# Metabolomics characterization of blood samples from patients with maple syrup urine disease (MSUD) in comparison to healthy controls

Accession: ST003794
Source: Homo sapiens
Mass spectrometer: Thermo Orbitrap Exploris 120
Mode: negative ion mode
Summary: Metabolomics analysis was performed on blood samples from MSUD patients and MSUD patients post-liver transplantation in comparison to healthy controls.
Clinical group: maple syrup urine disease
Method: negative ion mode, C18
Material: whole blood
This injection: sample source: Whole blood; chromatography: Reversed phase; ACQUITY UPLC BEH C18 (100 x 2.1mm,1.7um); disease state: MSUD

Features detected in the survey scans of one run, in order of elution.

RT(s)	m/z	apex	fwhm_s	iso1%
29	438.9042	5.1e5	1	-
29	284.9786	5.1e5	1	-
29	368.9398	5.1e5	1	-
29	592.8420	5.1e5	1	-
29	622.8317	5.0e5	2	-
29	624.8294	4.8e5	1	-
29	256.9660	4.8e5	1	-
29	562.9368	4.4e5	1	-
29	229.0232	3.9e5	1	-
29	548.9202	3.7e5	1	-
29	251.9950	3.6e5	1	-
29	396.9794	3.3e5	1	-
29	148.9801	3.1e5	1	-
29	358.9110	3.1e5	1	-
29	283.0287	2.7e5	2	-
29	232.0228	2.6e5	1	-
29	478.9830	2.1e5	1	-
29	130.9577	1.6e5	2	-
29	381.0056	1.5e5	2	-
29	458.8889	1.5e5	2	-
29	483.9339	1.4e5	2	-
29	496.8233	1.3e5	2	-
30	200.0541	7.6e5	1	-
30	273.0495	5.2e5	1	-
30	218.9944	3.9e5	1	-
30	257.0755	3.1e5	1	-
30	324.0468	7.4e5	1	-
30	306.0666	5.9e5	1	-
30	230.0646	5.2e5	1	-
30	343.0245	4.7e5	1	-
30	316.0597	4.7e5	1	-
30	644.0303	3.2e5	1	-
30	191.9836	2.9e5	1	-
30	131.0350	5.8e5	1	-
30	606.0746	5.6e5	1	-
30	277.0331	3.1e5	1	-
30	325.1254	2.7e5	1	-
30	241.0929	2.4e5	1	-
30	114.0277	1.5e5	1	-
30	268.1039	1.4e5	1	-
30	125.0244	1.3e5	1	-
30	149.0456	7.3e5	2	-
30	174.0884	7.0e5	1	-
30	287.0522	3.8e5	1	-
30	277.0737	3.1e5	1	-
30	218.0332	2.9e5	8	-
30	131.0826	2.8e5	1	-
30	85.0295	2.3e5	2	-
30	147.9588	1.8e5	34	-
30	325.1618	1.2e5	1	-
30	294.9604	1.0e5	1	-
31	93.0206	2.5e5	16	-
31	127.0513	2.4e5	1	-
31	332.9529	1.4e5	1	-
31	367.1052	1.3e5	1	-
31	202.9874	1.3e5	6	-
31	96.0203	9.5e4	4	-
31	184.9858	5.9e5	1	-
31	466.9990	7.4e5	1	-
31	422.9697	6.9e5	1	-
31	442.9544	6.6e5	1	-
31	404.9986	5.5e5	1	-
31	460.9257	4.7e5	1	-
31	580.9499	3.2e5	1	-
31	556.9054	2.6e5	1	-
31	494.9052	1.8e5	1	-
31	271.0009	1.6e5	1	-
31	348.0369	7.7e5	1	-
31	203.9947	6.3e5	2	-
31	280.4505	6.0e5	2	-
31	212.0653	5.7e5	1	-
31	168.0181	5.7e5	1	-
31	742.0683	5.2e5	1	-
31	341.1090	5.1e5	1	-
31	281.4479	3.6e5	2	-
31	214.0236	3.2e5	2	-
31	321.1305	2.5e5	1	-
31	205.9918	2.4e5	1	-
31	507.0822	2.0e5	1	-
31	86.7604	1.7e5	1	-
31	527.9704	1.5e5	2	-
31	117.0195	1.4e5	2	-
32	185.0222	7.6e5	1	-
32	189.0405	7.4e5	1	-
32	305.0451	6.8e5	1	-
32	427.9939	6.5e5	1	-
32	133.0143	5.8e5	1	-
32	277.0510	5.7e5	1	-
32	539.1385	5.5e5	1	-
32	388.0669	5.2e5	1	-
32	189.0881	5.2e5	1	-
32	280.9491	5.2e5	2	-
32	245.1143	4.7e5	1	-
32	479.9654	4.6e5	1	-
32	379.0827	4.5e5	1	-
32	382.0059	4.2e5	1	-
32	129.0193	4.1e5	1	-
32	293.4860	4.0e5	2	-
32	563.1827	4.0e5	1	-
32	191.0197	3.3e5	2	-
32	463.9910	3.1e5	1	-
32	383.9864	2.9e5	1	-
32	401.1300	2.8e5	1	-
32	222.1347	2.4e5	2	-
32	429.0304	2.3e5	1	-
32	196.0591	2.3e5	1	-
32	621.9295	2.3e5	2	-
32	147.0299	1.8e5	1	-
32	581.9005	1.6e5	2	-
32	221.0667	1.4e5	3	-
32	118.0159	1.3e5	6	-
32	160.0615	7.5e5	1	-
32	163.0612	4.8e5	1	-
32	220.0826	4.6e5	2	-
32	587.9792	4.5e5	1	-
32	514.7132	4.5e5	1	-
32	403.9883	4.4e5	1	-
32	491.8977	4.3e5	1	-
32	455.9211	4.1e5	1	-
32	217.0484	4.1e5	7	-
32	173.0932	4.0e5	1	-
32	212.0330	4.0e5	1	-
32	493.8948	3.9e5	1	-
32	228.0990	3.8e5	1	-
32	259.1299	3.6e5	2	-
32	209.0667	3.5e5	2	-
32	625.9351	3.2e5	1	-
32	475.9239	2.6e5	1	-
32	477.9208	2.5e5	2	-
32	263.9763	2.4e5	1	-
32	412.0199	2.3e5	1	-
32	439.9470	2.0e5	1	-
32	261.0198	1.9e5	1	-
32	210.9829	1.8e5	1	-
32	172.9942	1.7e5	2	-
32	243.0091	1.6e5	4	-
32	221.9581	1.3e5	3	-
32	161.0217	1.2e5	51	-
32	166.9751	1.1e5	5	-
32	301.0004	1.1e5	2	-
32	176.9810	7.3e5	2	-
32	208.9858	5.2e5	1	-
32	241.0121	4.8e5	5	-
32	99.0088	3.3e5	3	-
32	283.0287	2.9e5	3	-
32	178.9782	2.9e5	2	-
32	537.9109	2.9e5	1	-
32	181.9951	2.8e5	1	-
32	421.9855	2.4e5	1	-
32	222.0984	2.0e5	1	-
32	284.9870	1.9e5	3	-
32	715.8005	1.9e5	1	-
32	396.9795	1.8e5	2	-
32	567.8274	1.3e5	2	-
32	219.0455	1.3e5	6	-
32	209.0223	1.1e5	1	-
32	231.0361	1.1e5	3	-
32	243.0622	6.4e5	2	-
32	312.1302	2.1e5	1	-
32	279.0391	2.0e5	2	-
32	335.1097	1.7e5	1	-
32	134.0282	1.2e5	1	-
33	104.0353	4.3e5	7	-
33	228.0854	4.0e5	1	-
33	280.1402	2.8e5	1	-
33	210.9607	2.1e5	2	-
33	351.0083	2.1e5	3	-
33	192.0013	1.9e5	2	-
33	203.1037	1.7e5	2	-
33	357.1052	1.5e5	1	-
33	263.0773	1.4e5	1	-
33	121.0156	1.1e5	22	-
33	565.0479	1.1e5	3	-
33	238.9939	6.7e5	5	-
33	217.0120	6.2e5	3	-
33	190.0043	6.1e5	2	-
33	208.9638	5.9e5	2	-
33	198.0748	5.8e5	5	-
33	333.0941	5.8e5	2	-
33	278.0436	4.2e5	2	-
33	200.0331	4.0e5	2	-
33	253.9992	3.3e5	2	-
33	174.0303	3.2e5	2	-
33	233.0083	3.2e5	2	-
33	303.0502	2.8e5	1	-
33	197.0680	2.8e5	2	-
33	192.9899	2.6e5	2	-
33	295.0671	2.6e5	2	-
33	171.0080	2.5e5	2	-
33	426.8775	2.4e5	5	-
33	181.0696	2.3e5	2	-
33	360.1299	2.3e5	2	-
33	230.9234	2.2e5	5	-
33	247.0448	2.1e5	2	-
33	184.0593	2.1e5	2	-
33	181.0507	2.0e5	1	-
33	217.0340	2.0e5	2	-
33	264.0281	1.9e5	2	-
33	263.0189	1.9e5	2	-
33	244.0593	1.7e5	1	-
